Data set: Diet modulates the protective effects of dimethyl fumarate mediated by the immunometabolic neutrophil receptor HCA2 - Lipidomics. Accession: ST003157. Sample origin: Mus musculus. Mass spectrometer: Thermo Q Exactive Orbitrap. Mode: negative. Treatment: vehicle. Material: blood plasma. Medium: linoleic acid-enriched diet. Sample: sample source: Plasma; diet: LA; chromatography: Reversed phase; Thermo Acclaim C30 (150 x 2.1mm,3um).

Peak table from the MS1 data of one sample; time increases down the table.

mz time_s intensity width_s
606.040 2207 4.8e4 14
1174.789 2207 4.7e4 12
1479.736 2207 4.3e4 10
740.850 2207 4.2e4 15
762.851 2209 2.1e5 6
626.876 2209 2.0e5 6
898.827 2209 1.5e5 6
558.888 2209 1.4e5 6
834.850 2209 9.7e4 19
844.854 2209 8.8e4 6
776.867 2209 8.2e4 5
912.843 2209 7.8e4 6
492.916 2209 6.5e4 11
1034.804 2209 5.7e4 11
850.903 2209 5.0e4 10
916.854 2209 4.8e4 14
628.891 2209 4.5e4 10
694.863 2210 1.9e5 6
830.839 2210 1.6e5 6
490.900 2210 6.4e4 6
698.875 2211 1.1e5 15
766.862 2211 9.9e4 15
630.887 2211 8.9e4 9
902.840 2211 7.0e4 14
780.879 2211 4.3e4 9
469.782 2217 5.2e5 6
343.996 2217 4.8e5 29
483.798 2217 4.8e5 6
500.786 2217 3.4e5 6
352.854 2217 3.2e5 6
498.785 2217 3.1e5 6
512.801 2217 2.6e5 8
366.870 2217 2.3e5 6
514.801 2217 2.2e5 6
674.726 2217 2.0e5 6
497.814 2217 1.6e5 6
688.742 2217 1.6e5 8
465.788 2217 1.3e5 11
479.804 2217 1.1e5 11
660.711 2217 1.1e5 8
467.787 2217 1.0e5 8
481.803 2217 9.9e4 8
553.805 2217 9.8e4 8
483.834 2217 9.7e4 8
395.781 2217 9.5e4 8
413.793 2217 9.2e4 8
528.817 2217 8.8e4 8
526.817 2217 8.6e4 8
670.733 2217 8.6e4 6
496.791 2217 8.6e4 8
656.717 2217 8.3e4 6
516.796 2217 7.8e4 8
497.850 2217 6.2e4 8
434.858 2217 6.2e4 8
539.789 2217 6.1e4 8
684.748 2217 6.1e4 6
585.866 2217 5.7e4 8
510.806 2217 5.6e4 8
672.732 2217 5.3e4 8
380.886 2217 5.1e4 8
427.808 2217 5.0e4 8
543.782 2217 4.9e4 6
537.770 2217 4.7e4 8
551.786 2217 4.5e4 8
553.841 2217 4.4e4 8
495.819 2217 4.2e4 8
483.799 2248 8.4e4 16
469.784 2248 8.1e4 7
469.783 2257 9.5e4 10
352.855 2257 4.4e4 10
469.783 2270 4.5e4 8
